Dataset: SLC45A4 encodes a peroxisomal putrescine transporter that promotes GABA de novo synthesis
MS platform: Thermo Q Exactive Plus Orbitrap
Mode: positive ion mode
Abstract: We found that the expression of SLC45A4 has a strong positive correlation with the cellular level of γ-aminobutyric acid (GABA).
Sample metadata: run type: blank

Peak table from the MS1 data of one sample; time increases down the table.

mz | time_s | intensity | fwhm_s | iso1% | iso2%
420.318 | 168 | 2.3e4 | 3 | - | -
239.926 | 168 | 2.4e4 | 3 | - | -
141.138 | 168 | 2.3e4 | 5 | - | -
307.247 | 168 | 2.1e4 | 3 | - | -
449.336 | 169 | 2.3e4 | 3 | - | -
265.176 | 169 | 3.6e4 | 171 | - | -
91.055 | 169 | 2.4e4 | 19 | - | -
227.183 | 169 | 2.3e4 | 2 | - | -
326.377 | 169 | 2.2e4 | 4 | - | -
162.969 | 170 | 2.9e4 | 29 | - | -
362.982 | 170 | 2.5e4 | 4 | - | -
300.023 | 170 | 2.4e4 | 5 | - | -
98.060 | 170 | 2.2e4 | 2 | - | -
289.292 | 170 | 2.6e4 | 17 | - | -
312.362 | 171 | 2.6e4 | 23 | - | -
252.143 | 171 | 2.5e4 | 12 | - | -
137.025 | 171 | 2.2e4 | 8 | - | -
194.154 | 171 | 2.7e4 | 61 | - | -
181.169 | 171 | 2.3e4 | 7 | - | -
172.169 | 171 | 2.7e4 | 30 | - | -
167.154 | 171 | 2.1e4 | 7 | - | -
323.189 | 172 | 2.5e4 | 13 | - | -
142.086 | 172 | 2.4e4 | 7 | - | -
296.170 | 172 | 2.3e4 | 10 | - | -
129.018 | 172 | 2.1e4 | 4 | - | -
298.986 | 172 | 3.6e4 | 157 | - | -
283.008 | 172 | 2.8e4 | 15 | - | -
246.170 | 172 | 2.3e4 | 2 | - | -
90.055 | 172 | 2.2e4 | 4 | - | -
363.171 | 172 | 2.1e4 | 4 | - | -
150.063 | 173 | 2.3e4 | 7 | - | -
372.318 | 173 | 2.8e4 | 19 | - | -
316.320 | 173 | 2.5e4 | 20 | - | -
168.052 | 174 | 4.7e4 | 180 | - | -
167.013 | 174 | 2.6e4 | 3 | - | -
307.247 | 174 | 2.4e4 | 6 | - | -
140.999 | 174 | 2.4e4 | 5 | - | -
238.937 | 174 | 2.1e4 | 4 | - | -
227.183 | 174 | 2.3e4 | 4 | - | -
237.944 | 174 | 2.2e4 | 4 | - | -
285.188 | 175 | 2.7e4 | 8 | - | -
135.080 | 175 | 2.3e4 | 4 | - | -
162.005 | 175 | 2.8e4 | 19 | - | -
257.099 | 175 | 2.6e4 | 4 | - | -
202.143 | 175 | 2.6e4 | 13 | - | -
331.001 | 175 | 2.5e4 | 24 | - | -
140.107 | 175 | 2.7e4 | 28 | - | -
384.325 | 175 | 2.6e4 | 19 | - | -
195.031 | 175 | 2.6e4 | 15 | - | -
571.931 | 176 | 4.5e4 | 5 | - | -
537.877 | 176 | 4.0e4 | 4 | - | -
422.289 | 176 | 2.8e4 | 6 | - | -
300.965 | 176 | 2.7e4 | 20 | - | -
127.123 | 176 | 2.5e4 | 10 | - | -
90.055 | 176 | 2.1e4 | 4 | - | -
249.169 | 176 | 2.5e4 | 10 | - | -
257.959 | 176 | 2.4e4 | 6 | - | -
239.926 | 176 | 2.3e4 | 6 | - | -
111.055 | 177 | 2.3e4 | 13 | - | -
210.148 | 177 | 2.2e4 | 6 | - | -
323.189 | 177 | 2.5e4 | 4 | - | -
449.336 | 178 | 2.5e4 | 7 | - | -
129.018 | 178 | 2.7e4 | 4 | - | -
185.117 | 178 | 2.4e4 | 4 | - | -
177.148 | 178 | 2.1e4 | 6 | - | -
316.001 | 178 | 3.0e4 | 15 | - | -
180.995 | 178 | 2.6e4 | 5 | - | -
317.958 | 178 | 2.3e4 | 4 | - | -
109.101 | 179 | 2.4e4 | 9 | - | -
83.050 | 179 | 2.1e4 | 6 | - | -
107.070 | 179 | 3.0e4 | 53 | - | -
135.080 | 179 | 2.5e4 | 6 | - | -
256.263 | 179 | 2.4e4 | 9 | - | -
286.201 | 179 | 2.3e4 | 4 | - | -
207.027 | 180 | 2.4e4 | 3 | - | -
222.112 | 181 | 2.8e4 | 6 | - | -
176.023 | 181 | 2.8e4 | 39 | - | -
296.170 | 181 | 2.6e4 | 3 | - | -
98.060 | 181 | 2.4e4 | 10 | - | -
257.099 | 181 | 2.3e4 | 4 | - | -
274.974 | 181 | 2.2e4 | 3 | - | -
252.143 | 181 | 2.5e4 | 18 | - | -
445.383 | 181 | 2.3e4 | 18 | - | -
324.201 | 181 | 3.0e4 | 117 | - | -
153.091 | 181 | 2.5e4 | 3 | - | -
222.148 | 181 | 2.2e4 | 3 | - | -
128.071 | 181 | 2.1e4 | 4 | - | -
186.148 | 182 | 2.8e4 | 24 | - | -
350.326 | 182 | 2.3e4 | 4 | - | -
164.115 | 182 | 2.2e4 | 6 | - | -
132.065 | 182 | 3.5e4 | 31 | - | -
422.289 | 182 | 2.8e4 | 4 | - | -
203.032 | 182 | 2.7e4 | 6 | - | -
200.164 | 182 | 2.6e4 | 2 | - | -
134.081 | 182 | 2.5e4 | 17 | - | -
226.072 | 182 | 2.5e4 | 3 | - | -
300.023 | 182 | 2.4e4 | 7 | - | -
230.175 | 182 | 2.4e4 | 3 | - | -
140.999 | 183 | 2.6e4 | 15 | - | -
149.013 | 183 | 2.4e4 | 6 | - | -
